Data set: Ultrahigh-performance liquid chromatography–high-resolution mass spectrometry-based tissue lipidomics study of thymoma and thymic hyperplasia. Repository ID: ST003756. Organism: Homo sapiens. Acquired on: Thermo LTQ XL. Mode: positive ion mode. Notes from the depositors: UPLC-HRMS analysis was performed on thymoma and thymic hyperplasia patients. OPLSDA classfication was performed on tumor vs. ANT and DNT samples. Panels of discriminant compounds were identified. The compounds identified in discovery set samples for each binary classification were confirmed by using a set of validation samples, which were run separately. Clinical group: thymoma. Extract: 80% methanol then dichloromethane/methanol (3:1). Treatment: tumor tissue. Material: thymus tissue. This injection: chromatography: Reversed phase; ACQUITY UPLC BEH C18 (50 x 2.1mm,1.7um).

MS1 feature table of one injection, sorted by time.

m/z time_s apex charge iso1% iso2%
859.789 1039 8.1e3 - - -
132.101 1041 9.0e4 - - -
852.822 1041 8.5e3 - - -
478.291 1043 1.3e4 - - -
916.829 1044 5.5e4 1 55 -
944.860 1044 2.2e4 1 59 -
982.876 1044 1.0e4 1 79 -
904.859 1044 8.3e3 - - -
167.154 1046 7.7e3 - - -
857.755 1047 1.3e4 1 81 23
526.291 1049 5.7e4 1 18 -
530.322 1050 6.6e4 1 19 -
776.556 1050 1.5e4 1 52 -
958.877 1051 8.2e4 1 69 21
104.106 1051 2.4e4 - - -
103.653 1052 8.0e4 - - -
103.764 1052 4.9e4 - - -
909.785 1052 2.8e4 1 64 16
1104.925 1052 2.1e4 1 56 -
196.805 1052 1.4e4 - - -
879.863 1052 1.0e4 - - -
906.806 1052 1.0e4 1 53 -
1130.942 1052 9.9e3 1 90 33
925.758 1052 8.4e3 1 71 -
778.571 1052 8.0e3 1 38 -
883.770 1053 2.6e4 1 58 -
496.338 1053 1.3e4 1 24 -
879.851 1053 1.2e4 - - -
905.866 1053 1.2e4 - - -
899.744 1053 8.5e3 1 64 -
906.894 1053 7.8e3 - - -
196.807 1054 1.2e4 - - -
702.541 1057 7.0e4 1 30 11
116.143 1058 6.3e4 - - -
918.845 1058 3.6e4 1 47 -
946.876 1059 1.9e4 1 56 17
728.556 1059 1.0e4 1 63 -
196.801 1059 8.3e3 - - -
892.831 1060 5.8e4 1 56 -
920.861 1060 4.0e4 1 68 -
118.086 1061 9.2e4 - - -
100.986 1062 3.0e4 - - -
101.098 1062 1.6e4 - - -
885.784 1063 8.3e3 1 81 31
530.322 1065 1.3e4 - - -
960.893 1066 6.1e4 1 52 17
986.907 1066 9.1e3 1 78 -
937.885 1067 8.3e3 - - -
100.762 1068 3.1e4 - - -
103.877 1068 2.2e4 - - -
100.874 1068 1.8e4 - - -
103.988 1068 1.2e4 - - -
911.802 1068 9.1e3 1 60 -
480.307 1072 2.2e4 - - -
504.512 1072 2.0e4 - - -
730.571 1072 1.1e4 1 44 -
